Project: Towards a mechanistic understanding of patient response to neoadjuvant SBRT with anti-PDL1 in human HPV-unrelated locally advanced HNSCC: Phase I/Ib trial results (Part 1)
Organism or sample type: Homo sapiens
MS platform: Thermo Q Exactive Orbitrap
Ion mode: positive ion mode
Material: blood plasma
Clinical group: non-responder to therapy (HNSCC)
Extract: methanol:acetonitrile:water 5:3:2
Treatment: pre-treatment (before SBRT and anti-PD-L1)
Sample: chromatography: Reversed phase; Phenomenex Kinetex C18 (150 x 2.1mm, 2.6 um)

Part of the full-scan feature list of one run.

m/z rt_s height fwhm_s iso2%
147.079 198 3.9e4 5 -
176.082 198 3.2e4 5 -
192.100 198 3.0e4 14 -
142.089 198 2.5e4 4 -
181.084 198 2.2e4 3 -
206.067 198 2.1e4 13 -
178.117 198 2.3e4 4 -
115.076 198 2.3e4 9 -
159.113 198 2.0e4 5 -
522.355 198 3.0e4 3 -
194.112 198 2.3e4 5 -
761.587 199 1.5e5 2 -
155.129 199 8.7e4 25 -
784.582 199 8.3e4 3 -
781.554 199 7.0e4 3 -
774.599 199 5.4e4 2 -
638.336 199 4.6e4 2 -
142.134 199 3.4e4 8 -
747.572 199 3.3e4 12 -
768.550 199 3.2e4 8 -
254.247 199 2.5e4 3 -
153.102 199 1.6e4 4 -
128.118 199 3.0e5 23 -
167.129 199 9.2e4 19 -
123.092 199 8.8e4 33 -
142.097 199 8.4e4 28 -
808.582 199 7.4e4 3 -
145.061 199 7.4e4 25 -
170.092 199 6.5e4 31 -
804.550 199 5.3e4 2 -
113.091 199 3.1e4 28 -
169.108 199 3.1e4 29 -
788.609 199 2.9e4 3 -
114.067 200 3.0e5 90 -
80.949 200 1.6e5 9 -
169.145 200 4.4e4 19 -
112.095 200 4.4e4 28 -
86.084 200 4.3e4 7 -
564.446 200 4.1e4 3 -
180.124 200 3.6e4 21 -
794.565 200 3.3e4 3 -
191.129 200 3.3e4 31 -
108.081 200 3.1e4 4 -
138.055 200 3.0e4 25 -
139.106 200 2.6e4 3 -
109.102 200 2.6e4 12 -
208.156 200 2.6e4 6 -
170.081 200 2.4e4 4 -
137.107 200 2.3e4 12 -
89.507 200 2.2e4 15 -
112.059 200 1.9e4 2 -
128.046 200 5.5e4 19 -
225.060 200 5.0e4 35 -
179.129 200 5.0e4 25 -
186.087 200 3.9e4 31 -
158.056 200 3.9e4 20 -
608.472 200 3.6e4 3 -
83.037 200 2.8e4 12 -
164.095 200 2.4e4 7 -
177.109 200 1.8e4 4 -
97.053 200 5.0e4 2 -
135.055 200 2.6e4 16 -
75.101 200 2.4e4 8 -
99.044 200 2.2e4 4 -
70.049 200 1.8e4 3 -
152.070 201 2.4e4 27 -
83.487 201 4.7e4 6 -
82.638 201 4.7e4 5 -
83.040 201 4.2e4 10 -
217.096 201 2.0e4 3 -
176.082 201 1.9e4 3 -
205.096 201 1.8e4 3 -
97.053 202 4.6e4 3 -
299.258 202 2.4e4 14 -
256.263 202 1.9e4 3 -
113.060 202 5.4e4 4 -
147.078 202 4.0e4 4 -
668.175 202 3.8e4 24 -
161.078 202 2.3e4 4 -
158.081 202 2.1e4 2 -
171.149 202 6.0e4 54 -
86.037 202 3.1e4 3 -
264.090 202 3.1e4 11 -
154.093 202 1.7e4 2 -
199.180 203 2.4e4 15 -
136.070 203 1.6e4 3 -
809.585 203 4.4e4 12 -
70.030 203 3.4e4 35 -
206.140 203 3.1e4 16 -
254.247 203 2.8e4 4 -
788.609 203 2.4e4 2 -
178.117 203 2.0e4 2 -
111.021 203 2.0e4 4 -
131.053 203 1.9e4 12 -
129.102 204 2.9e4 17 -
100.113 204 2.3e4 5 -
88.040 204 7.9e4 32 -
164.093 204 4.0e4 22 -
71.025 204 2.1e4 9 -
115.087 205 1.2e5 33 -
156.040 205 8.9e4 26 -
172.071 205 7.7e4 27 -
131.045 205 7.3e4 16 -
155.093 205 5.9e4 25 -
100.027 205 5.0e4 20 -
86.037 205 3.7e4 4 -
122.035 205 3.6e4 30 -
142.134 205 3.2e4 6 -
164.069 205 3.2e4 22 -
85.048 205 3.0e4 25 -
464.130 205 3.0e4 14 -
112.051 205 2.4e5 31 -
142.061 205 2.3e5 34 -
168.077 205 1.3e5 36 -
159.066 205 1.2e5 31 -
190.071 205 1.1e5 35 -
143.930 205 1.1e5 28 -
139.061 205 9.8e4 28 -
139.070 205 9.4e4 34 -
181.108 205 9.0e4 34 -
139.050 205 8.0e4 31 -
124.040 205 7.9e4 28 -
593.157 205 7.7e4 35 -
136.074 205 7.5e4 31 -
355.069 205 7.5e4 32 -
182.092 205 7.3e4 34 -
157.061 205 7.1e4 27 -
113.060 205 6.8e4 12 -
224.062 205 6.6e4 31 -
153.085 205 6.2e4 27 -
207.087 205 5.3e4 22 -
143.081 205 5.3e4 28 -
97.053 205 5.1e4 2 -
225.098 205 4.8e4 18 -
142.086 205 4.5e4 29 -
203.092 205 4.5e4 18 -
197.067 205 4.0e4 17 -
169.072 205 3.9e4 31 -
194.092 205 3.7e4 34 -
243.099 205 3.7e4 10 -
257.114 205 3.6e4 20 -
147.079 205 3.5e4 5 -
595.135 205 3.1e4 12 -
108.045 205 3.0e4 30 -
212.093 205 2.8e4 6 -
127.062 205 2.7e4 12 -
205.096 205 2.7e4 5 -
203.112 205 2.6e4 30 -
114.079 205 2.4e4 6 -
169.977 205 2.3e4 4 -
178.080 205 2.3e4 8 -
374.098 205 2.2e4 8 -
89.035 205 2.2e4 3 -
150.077 205 2.1e4 6 -
236.114 205 2.1e4 3 -
118.040 205 2.1e4 4 -
253.216 205 1.8e4 2 -
165.041 205 1.8e4 3 -
183.088 205 5.2e4 31 -
104.107 206 3.2e5 2 -
310.310 206 8.5e4 2 -
239.118 206 4.8e4 30 -
217.104 206 3.5e4 22 -
101.048 206 3.4e4 34 -
416.364 206 3.4e4 3 -
227.154 206 2.2e4 4 -
218.140 206 1.8e4 4 -
83.081 206 6.2e4 20 -
185.941 206 5.9e4 18 -
150.085 206 3.8e4 31 -
154.990 206 3.6e4 22 -
338.341 206 2.9e4 16 -
152.071 206 2.9e4 3 -
75.101 206 2.8e4 15 -
151.087 206 2.6e4 17 -
92.027 206 2.6e4 3 -
206.067 206 2.6e4 19 -
170.081 206 2.3e4 4 -
130.098 206 2.3e4 11 -
217.120 206 2.1e4 5 -
193.145 206 2.1e4 6 -
102.068 206 1.9e4 11 -
181.072 206 1.1e5 28 -
109.064 206 5.5e4 9 -
167.056 206 4.3e4 28 -
116.046 206 3.7e4 28 -
256.263 206 3.0e4 6 -
85.053 206 2.2e4 8 -
84.032 207 1.4e5 26 -
98.061 207 8.7e4 35 -
116.071 207 8.5e4 32 -
125.054 207 8.4e4 31 -
106.050 207 4.4e4 11 -
155.101 207 3.8e4 20 -
155.069 207 3.7e4 34 -
114.043 207 3.7e4 31 -
127.074 207 3.2e4 28 -
234.098 207 3.1e4 35 -
167.930 207 2.9e4 26 -
224.011 207 2.6e4 5 -
99.044 207 2.6e4 16 -
94.041 207 2.4e4 18 -
97.053 207 5.1e4 2 -
281.164 208 2.1e4 2 -
155.056 208 2.1e4 5 -
137.095 208 2.8e4 18 -
102.055 208 1.5e5 39 -
103.051 208 7.7e4 28 -
114.055 208 6.3e4 34 -
122.084 208 3.9e4 10 -
215.128 208 2.7e4 10 -
756.551 208 2.7e4 4 -
268.263 208 2.3e4 4 -
158.154 208 2.3e4 15 -
151.098 209 2.8e5 32 -
70.066 209 2.4e5 24 -
153.113 209 2.3e5 28 -
99.092 209 2.2e5 28 -
72.082 209 1.5e5 28 -
88.076 209 1.3e5 35 -
140.118 209 1.1e5 25 -
125.107 209 1.0e5 17 -
152.118 209 8.2e4 28 -
101.108 209 6.9e4 11 -
114.103 209 6.5e4 28 -
119.082 209 4.8e4 22 -
73.077 209 4.7e4 17 -
194.140 209 4.7e4 28 -
103.087 209 4.4e4 8 -
89.071 209 3.9e4 34 -
100.087 209 3.5e4 29 -
154.134 209 3.4e4 31 -
144.077 209 3.4e4 34 -
805.552 209 2.7e4 9 -
164.095 209 2.7e4 9 -
127.123 209 2.2e4 6 -
142.123 209 1.9e4 4 -
131.053 209 1.8e4 6 -
177.113 209 1.9e5 31 -
163.061 209 1.2e5 21 -
133.063 209 9.1e4 28 -
139.098 209 6.6e4 29 -
147.079 209 4.8e4 2 -
144.102 209 4.0e4 22 -
202.072 209 4.0e4 29 -
521.136 209 3.9e4 6 -
86.037 209 3.8e4 5 -
123.043 209 3.6e4 29 -
114.068 209 3.6e4 35 -
230.103 209 3.5e4 31 -
176.082 209 3.3e4 6 -
85.029 209 3.1e4 32 -
259.130 209 3.0e4 11 -
152.071 209 3.0e4 16 -
231.135 209 3.0e4 34 -
166.080 209 3.0e4 32 -
222.098 209 3.0e4 33 -
595.155 209 2.8e4 35 -
595.135 209 2.7e4 17 -
156.113 209 2.5e4 16 -
168.096 209 2.3e4 3 -
248.059 209 1.8e4 2 -
211.119 209 1.8e4 2 -
150.128 209 1.6e4 3 -
84.058 209 2.7e5 45 -
136.062 209 2.5e5 50 -
149.095 209 1.0e5 35 -
205.108 209 1.0e5 34 -
82.042 209 7.4e4 16 -
158.092 209 6.7e4 22 -
180.090 209 5.3e4 23 -
128.071 209 5.2e4 34 -
165.031 209 4.7e4 40 -
130.086 209 4.6e4 34 -
245.114 209 3.8e4 14 -
142.110 209 3.8e4 29 -
143.045 209 3.5e4 27 -
114.079 209 2.6e4 9 -
97.072 209 2.3e4 8 -
253.216 209 2.1e4 2 -
178.080 209 2.1e4 2 -
104.107 210 1.7e5 5 -
554.175 210 3.5e4 8 -
139.123 210 2.8e4 20 -
768.550 210 2.7e4 5 -
254.247 210 2.7e4 11 -
617.474 210 2.6e4 5 -
369.351 210 7.7e4 11 -
89.507 211 2.9e4 9 -
92.027 211 2.1e4 3 -
125.084 211 5.4e4 27 -
135.055 211 2.5e4 4 -
97.053 211 3.8e4 1 -
126.074 211 3.4e4 29 -
150.090 212 1.3e5 29 -
99.019 212 6.0e4 15 -
147.079 212 3.4e4 2 -
165.983 212 3.4e4 9 -
100.113 212 2.2e4 8 -
199.180 212 2.0e4 7 -
114.030 212 2.0e4 9 -
336.325 212 2.5e5 3 -
129.066 212 1.9e5 45 -
114.092 212 6.0e4 49 -
136.022 212 5.8e4 20 -
122.097 212 3.1e4 20 -
240.232 212 2.4e4 11 -
224.011 212 2.2e4 4 -
199.988 212 1.7e4 3 -
161.078 212 2.8e4 6 -
142.134 212 2.1e4 7 -
170.081 212 2.1e4 2 -
109.102 212 1.9e4 4 -
159.076 213 2.2e5 53 -
174.090 213 1.7e5 34 -
105.045 213 1.3e5 28 -
141.079 213 1.2e5 89 -
85.085 213 1.1e5 31 -
126.055 213 7.7e4 37 -
82.042 213 6.9e4 7 -
143.034 213 6.7e4 2 -
97.053 213 6.7e4 2 -
168.040 213 6.4e4 7 -
141.053 213 5.3e4 27 -
107.048 213 3.6e4 30 -
154.086 213 3.6e4 24 -
178.080 213 2.7e4 3 -
178.990 213 2.4e4 3 -
297.242 213 2.4e4 3 -
102.068 213 2.3e4 2 -
370.354 213 2.1e4 2 -
90.092 213 2.0e4 6 -
194.104 213 1.9e4 4 -
83.487 213 4.1e4 4 -
176.082 213 2.5e4 4 -
171.066 213 2.4e4 3 -
137.987 213 2.3e4 3 -
228.124 213 2.2e4 2 -
198.077 213 2.1e4 4 -
112.059 213 1.8e4 4 -
138.079 213 1.7e4 3 -
155.118 214 3.7e4 24 -
127.062 214 2.3e4 2 -
86.074 214 2.1e4 4 -
268.263 214 1.7e4 3 -
147.078 215 3.1e4 4 -
79.042 215 7.4e4 20 -
97.053 215 5.2e4 2 -
189.077 215 3.8e4 31 -
391.284 215 3.8e4 7 -
734.566 215 2.7e4 3 -
256.263 215 2.3e4 12 -
243.135 215 1.8e4 1 -
98.035 215 1.7e4 3 -
97.060 216 3.9e4 20 -
113.060 216 5.4e4 1 -
255.231 216 5.1e4 12 -
104.071 216 3.5e4 34 -
271.226 216 2.9e4 25 -
150.128 217 2.3e4 5 -
111.075 217 6.2e4 29 -
127.106 217 3.8e4 26 -
86.084 217 3.1e4 15 -
178.117 217 2.2e4 10 -
88.096 217 2.2e4 4 -
165.983 217 4.7e4 6 -
127.062 217 2.5e4 5 -
269.211 217 2.0e4 9 -
169.977 217 1.9e4 2 -
117.030 218 8.8e4 27 -
138.995 218 5.1e4 3 -
73.049 218 3.5e4 30 -
152.101 218 2.6e4 3 -
184.957 218 1.9e4 4 -
136.070 218 1.7e4 4 -
97.064 218 3.1e5 29 -
167.093 218 2.5e5 31 -
123.079 218 1.8e5 28 -
125.082 218 1.8e5 36 -
79.030 218 1.5e5 24 -
176.093 218 1.4e5 31 -
206.103 218 1.4e5 34 -
151.074 218 1.2e5 35 -
102.075 218 1.1e5 38 -
73.053 218 9.3e4 30 -
106.040 218 9.1e4 15 -
165.090 218 8.0e4 34 -
193.072 218 8.0e4 31 -
67.030 218 6.9e4 4 -
141.102 218 6.8e4 28 -
82.029 218 6.4e4 21 -
113.060 218 6.1e4 5 -
130.061 218 5.7e4 30 -
66.035 218 5.3e4 12 -
83.040 218 5.0e4 7 -
83.025 218 5.0e4 15 -
283.263 218 4.2e4 32 -
178.072 218 3.8e4 9 -
215.104 218 3.8e4 11 -
86.072 218 3.6e4 26 -
